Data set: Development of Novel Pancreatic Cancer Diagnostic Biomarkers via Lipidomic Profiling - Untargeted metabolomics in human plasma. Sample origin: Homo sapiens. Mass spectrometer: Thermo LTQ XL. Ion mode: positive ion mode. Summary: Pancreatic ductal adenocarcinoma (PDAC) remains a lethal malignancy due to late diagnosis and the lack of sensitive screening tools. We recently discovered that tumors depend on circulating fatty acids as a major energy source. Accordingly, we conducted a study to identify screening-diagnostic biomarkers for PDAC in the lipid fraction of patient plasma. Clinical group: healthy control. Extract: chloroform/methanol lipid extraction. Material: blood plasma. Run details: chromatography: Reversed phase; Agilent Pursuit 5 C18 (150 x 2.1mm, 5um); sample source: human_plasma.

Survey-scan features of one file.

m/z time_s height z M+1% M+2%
185.116 11 3.3e5 - - -
121.121 25 2.7e7 - - -
185.116 33 3.7e5 - - -
121.121 61 3.8e7 - - -
62.067 63 4.8e5 - - -
162.112 65 2.3e6 - - -
204.122 65 1.2e6 - - -
138.906 65 9.9e5 - - -
203.052 66 1.1e7 - - -
116.070 66 1.3e6 - - -
96.921 66 9.9e5 - - -
118.086 66 3.1e6 - - -
80.947 66 1.8e6 - - -
114.066 66 1.7e6 - - -
217.104 68 2.9e6 - - -
281.171 69 2.4e6 - - -
152.021 69 1.0e6 - - -
83.046 71 5.3e6 - - -
136.047 71 1.3e6 - - -
140.067 73 1.4e6 - - -
115.036 74 9.2e5 - - -
219.025 74 3.2e6 - - -
226.950 74 2.8e6 - - -
301.140 74 2.6e6 - - -
106.950 74 1.1e6 - - -
90.976 74 3.3e6 - - -
158.963 75 3.1e6 - - -
242.924 75 1.5e6 - - -
132.101 79 7.8e6 - - -
166.085 79 2.8e6 - - -
157.083 79 1.9e6 - - -
414.213 79 1.3e6 - - -
245.135 82 1.8e6 - - -
145.016 85 1.4e6 - - -
205.074 85 1.4e6 - - -
229.140 90 2.3e6 - - -
207.158 90 2.2e6 - - -
163.132 90 7.4e5 - - -
359.202 93 2.1e6 - - -
391.228 93 1.6e6 - - -
283.150 93 8.4e5 - - -
121.122 95 3.2e7 - - -
79.075 95 3.5e6 - - -
103.111 98 1.5e7 - - -
405.244 99 1.1e6 - - -
373.218 100 7.7e5 - - -
61.064 102 8.9e6 - - -
376.258 104 3.9e7 1 23 2
393.284 104 2.4e7 1 23 -
398.239 104 9.9e6 1 22 -
314.231 110 7.7e5 - - -
122.125 111 2.2e6 - - -
104.114 111 1.0e6 - - -
419.259 111 6.4e5 - - -
286.143 120 3.3e6 - - -
135.101 121 1.1e6 - - -
316.247 127 1.5e6 - - -
260.193 127 4.9e5 - - -
83.046 129 5.1e5 - - -
261.239 135 5.3e5 - - -
260.236 137 2.9e6 - - -
83.046 137 4.4e5 - - -
358.200 138 4.9e5 - - -
83.046 140 5.0e5 - - -
342.262 146 4.3e5 - - -
189.096 146 4.1e5 - - -
199.168 149 6.3e5 - - -
83.046 150 4.3e5 - - -
157.083 153 6.9e5 - - -
83.046 153 4.8e5 - - -
185.116 155 3.8e5 - - -
121.122 159 2.8e7 - - -
274.273 161 6.3e5 - - -
235.168 161 6.2e5 - - -
280.161 168 6.7e5 - - -
288.288 171 5.9e6 1 16 -
313.142 174 1.2e6 - - -
281.171 175 5.4e6 - - -
259.189 176 1.3e7 - - -
260.236 176 3.6e6 - - -
260.197 176 2.0e6 - - -
276.216 176 1.2e6 - - -
185.116 176 1.0e6 - - -
279.158 179 8.9e6 1 18 -
205.084 179 2.5e6 - - -
301.140 179 5.3e6 1 17 -
149.023 180 2.1e6 - - -
415.291 185 2.0e6 - - -
393.310 186 2.6e7 1 25 3
288.288 186 2.8e6 - - -
290.283 188 4.2e6 1 21 -
352.306 191 1.0e6 - - -
358.294 191 7.8e5 - - -
205.077 193 6.9e5 - - -
260.193 193 6.2e5 - - -
273.205 196 8.0e5 - - -
199.168 198 8.9e6 1 12 -
287.220 198 7.3e6 1 16 -
309.202 198 6.0e6 1 17 -
304.247 198 4.8e6 1 17 -
111.116 198 2.1e6 - - -
145.016 202 4.5e5 - - -
329.257 205 9.2e5 - - -
280.161 207 9.9e5 - - -
260.192 207 6.7e5 - - -
157.083 207 5.0e5 - - -
468.306 211 9.5e5 - - -
542.321 211 1.7e6 - - -
285.241 213 6.9e5 - - -
304.247 213 4.8e5 - - -
157.083 215 4.2e5 - - -
516.305 218 5.1e5 - - -
494.322 218 2.0e6 - - -
228.231 223 6.9e5 - - -
316.319 225 2.0e6 - - -
568.337 225 1.4e6 - - -
544.337 226 3.0e6 1 29 -
526.290 226 5.0e5 - - -
520.337 229 1.2e7 1 27 4
542.319 229 1.3e6 - - -
288.267 232 1.1e6 - - -
214.252 234 1.3e6 - - -
301.139 235 1.2e6 - - -
205.085 235 6.0e5 - - -
280.161 235 4.9e5 - - -
344.257 235 7.7e5 - - -
315.252 236 7.1e5 - - -
149.022 236 6.7e5 - - -
546.353 237 7.5e5 - - -
518.319 239 2.2e6 1 23 -
280.262 239 5.1e5 - - -
496.337 241 2.9e7 1 27 4
270.278 243 6.3e5 - - -
522.353 246 1.1e7 1 28 -
544.335 247 1.3e6 - - -
230.247 248 6.7e6 1 17 -
318.314 248 2.0e6 - - -
316.319 249 2.9e6 - - -
301.140 249 1.3e6 - - -
480.343 251 2.9e6 - - -
365.301 251 2.1e6 - - -
256.262 252 8.2e6 1 18 -
325.309 253 5.6e6 1 22 -
343.319 253 3.1e6 - - -
510.353 253 1.7e6 - - -
482.358 256 4.2e6 - - -
282.278 258 7.9e6 1 19 -
269.225 258 2.2e6 - - -
270.278 259 3.2e6 - - -
228.231 259 2.1e7 1 16 -
326.312 259 8.7e5 - - -
346.273 260 3.6e6 - - -
351.228 260 1.8e6 - - -
508.374 260 1.4e6 - - -
283.273 263 2.8e6 - - -
284.293 263 1.6e6 - - -
281.171 263 6.3e5 - - -
374.324 264 9.2e5 - - -
546.350 265 6.7e6 1 28 -
122.125 265 1.1e6 - - -
524.368 268 1.3e7 1 29 5
342.299 269 8.0e5 - - -
298.309 269 1.5e7 1 20 -
281.171 271 6.6e5 - - -
270.278 273 2.1e7 1 18 -
242.247 273 7.9e6 1 14 -
292.260 274 1.2e6 - - -
279.158 275 3.5e6 - - -
324.325 275 1.6e6 - - -
312.324 276 8.7e5 - - -
424.340 278 3.8e6 - - -
306.275 279 5.4e6 - - -
381.296 279 1.2e6 - - -
413.265 279 1.1e7 1 26 -
284.293 279 4.7e6 - - -
149.023 280 2.9e6 - - -
167.033 280 1.1e6 - - -
391.283 281 2.7e7 1 25 -
473.316 283 3.2e6 - - -
371.314 283 6.2e6 - - -
310.309 283 5.0e6 - - -
332.291 283 3.9e6 - - -
381.296 284 3.4e6 - - -
393.296 284 2.0e6 - - -
312.325 285 4.2e6 - - -
256.262 287 5.9e7 1 19 1
298.309 287 2.8e6 - - -
301.140 289 9.2e5 - - -
244.262 290 9.3e5 - - -
122.125 290 9.3e5 - - -
230.247 290 5.7e5 - - -
336.325 290 1.2e6 - - -
281.171 290 5.7e5 - - -
311.304 291 2.5e6 - - -
135.101 292 6.0e5 - - -
219.173 293 6.8e5 - - -
280.161 294 3.7e5 - - -
325.309 295 7.5e5 - - -
271.281 295 6.6e5 - - -
326.340 298 1.1e7 1 22 -
